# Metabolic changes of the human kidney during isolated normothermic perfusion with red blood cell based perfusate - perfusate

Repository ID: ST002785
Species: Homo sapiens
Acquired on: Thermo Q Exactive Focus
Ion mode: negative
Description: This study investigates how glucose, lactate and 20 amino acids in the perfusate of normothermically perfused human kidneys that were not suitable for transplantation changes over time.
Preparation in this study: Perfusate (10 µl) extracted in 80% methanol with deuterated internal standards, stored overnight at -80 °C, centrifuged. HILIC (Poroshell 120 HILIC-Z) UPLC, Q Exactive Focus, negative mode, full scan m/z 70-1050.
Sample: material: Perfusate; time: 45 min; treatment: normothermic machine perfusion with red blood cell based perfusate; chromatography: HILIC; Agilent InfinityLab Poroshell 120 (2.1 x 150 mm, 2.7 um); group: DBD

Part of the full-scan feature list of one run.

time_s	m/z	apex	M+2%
207	252.973	4.5e4	-
207	143.970	3.5e4	-
207	248.979	1.8e5	-
207	222.080	6.8e4	-
207	434.892	4.4e4	-
208	254.938	2.0e5	-
208	200.931	1.0e5	-
208	198.934	7.8e4	-
208	694.664	5.2e4	-
208	186.025	4.0e4	-
208	944.004	3.4e4	-
208	116.004	1.8e5	-
209	165.837	2.5e5	-
210	214.144	6.6e4	-
210	202.928	5.3e4	-
210	236.092	4.8e4	-
210	209.067	4.2e4	-
211	203.129	1.8e5	-
211	163.840	2.5e5	-
211	167.834	7.2e4	-
211	325.055	4.4e4	-
213	123.022	4.4e4	-
214	166.835	3.1e5	-
214	303.050	1.4e5	-
215	335.134	3.8e4	-
215	237.916	9.2e4	-
215	164.058	3.6e4	-
216	184.005	2.4e5	-
216	370.158	2.4e5	-
216	215.042	4.3e4	-
216	241.002	4.3e4	-
216	237.008	1.3e5	-
216	239.005	1.2e5	-
216	307.051	4.9e4	-
216	292.008	3.8e4	-
217	186.002	1.6e5	-
217	290.919	7.1e4	-
217	259.936	5.3e4	-
217	305.054	1.1e5	-
218	385.150	2.0e5	-
218	327.072	5.7e4	-
218	142.925	4.9e4	-
218	204.942	3.5e4	-
218	288.922	2.2e5	-
218	286.925	2.1e5	-
218	277.059	1.4e5	-
218	239.913	5.9e4	-
218	371.161	4.6e4	-
218	265.039	4.1e4	-
218	267.036	3.9e4	-
219	173.968	1.6e5	-
219	149.025	8.3e4	-
219	279.056	5.8e4	-
219	250.948	5.0e4	-
219	293.073	8.1e4	-
219	408.132	4.0e4	-
220	176.961	2.2e5	-
220	161.935	1.8e5	-
220	150.886	1.7e5	-
220	257.096	9.0e4	-
221	335.037	2.6e5	-
221	277.083	7.1e4	-
221	299.061	5.7e4	-
221	246.080	4.1e4	-
221	160.043	2.5e5	-
222	162.023	5.0e4	-
222	201.983	4.4e4	-
222	209.999	3.9e4	-
222	344.022	3.8e4	-
222	196.020	3.7e4	-
222	236.799	5.4e4	-
222	169.045	4.3e4	-
222	167.048	1.1e5	-
222	206.082	4.3e4	-
223	210.842	6.4e4	-
223	162.934	4.3e4	-
223	262.090	4.2e4	-
224	270.798	4.2e4	-
226	297.063	7.8e4	-
226	208.061	4.3e4	-
226	232.801	4.1e4	-
226	228.803	4.3e4	-
226	134.854	3.7e4	-
226	112.021	3.7e4	-
226	172.098	3.6e4	-
226	162.934	4.4e4	-
227	214.022	1.0e5	-
227	174.023	8.4e4	-
227	208.845	5.2e4	-
227	212.839	3.7e4	-
227	263.084	1.2e5	-
227	189.113	5.1e4	-
227	202.108	4.4e4	-
227	151.040	4.3e4	-
227	226.996	1.2e5	-
227	229.119	8.9e4	-
227	201.035	6.0e4	-
228	248.096	9.4e4	-
228	342.025	5.0e4	-
228	117.056	2.3e5	-
228	190.018	3.5e4	-
228	333.040	2.5e5	-
228	154.881	6.5e4	-
228	437.972	5.4e4	-
228	228.993	4.2e4	-
228	157.027	3.4e4	-
229	380.013	1.5e5	-
229	199.038	1.7e5	-
229	231.802	4.2e4	-
231	337.034	8.0e4	-
231	157.976	4.2e4	-
231	193.013	3.9e4	-
231	268.801	6.7e4	-
231	439.969	5.4e4	-
231	230.801	5.4e4	-
232	157.036	1.5e5	-
232	261.822	5.4e4	-
232	243.135	4.6e4	-
232	239.105	3.8e4	-
233	157.050	5.5e4	-
233	217.030	4.6e4	-
234	192.033	5.3e4	-
235	266.804	4.1e4	-
235	167.837	4.2e4	-
235	257.820	4.1e4	-
235	134.937	3.9e4	-
235	179.054	1.8e5	-
235	234.802	5.1e4	-
235	259.820	4.3e4	-
235	258.821	3.5e4	-
236	112.019	4.3e4	-
236	134.852	4.3e4	-
236	214.027	1.8e5	-
236	126.031	5.5e4	-
236	152.883	1.8e5	-
236	158.082	3.5e4	-
237	382.010	1.1e5	-
237	255.822	3.6e4	-
237	216.024	6.6e4	-
238	126.028	4.5e4	-
239	114.056	5.0e4	-
240	198.027	3.9e4	-
240	177.905	7.5e4	-
241	110.036	4.5e4	-
241	113.048	1.7e5	-
241	151.028	4.0e4	-
241	211.977	1.1e5	-
242	172.073	1.3e5	-
242	155.865	4.0e4	-
242	105.019	4.0e4	-
244	112.084	3.8e4	-
244	120.996	3.7e4	-
245	134.853	3.9e4	-
246	121.944	1.7e5	-
247	179.902	5.3e4	-
247	134.938	3.6e4	-
248	181.072	6.6e4	-
249	174.887	5.5e4	-
249	148.007	8.9e4	-
249	153.868	5.6e4	-
249	134.061	4.2e4	-
249	171.052	4.0e4	-
253	105.019	4.0e4	-
254	432.151	1.0e5	-
254	407.033	4.7e4	-
256	330.918	1.1e5	-
256	279.233	3.6e4	-
257	136.898	5.6e4	-
259	201.906	4.4e4	-
260	241.046	5.6e4	-
260	204.924	3.5e4	-
260	332.915	5.0e4	-
262	232.028	4.5e4	-
263	195.906	1.3e5	-
264	138.056	5.2e4	-
265	85.999	1.0e5	-
265	306.058	4.5e4	-
265	105.019	4.1e4	-
266	123.056	2.1e5	-
266	214.047	4.2e4	-
267	156.998	8.9e4	-
268	332.084	4.1e4	-
269	316.889	4.8e4	-
271	94.980	2.6e5	-
272	239.092	3.4e4	-
272	176.002	3.8e4	-
273	127.001	1.2e5	-
275	140.986	5.8e4	-
276	99.006	3.8e4	-
276	89.002	3.5e4	-
278	192.911	4.4e4	-
281	137.072	4.6e4	-
281	172.958	4.0e4	-
281	196.903	3.6e4	-
282	89.047	4.0e4	-
283	210.088	1.5e5	-
283	223.082	1.4e5	-
284	189.861	9.1e4	-
284	181.050	9.1e4	-
284	89.002	4.4e4	-
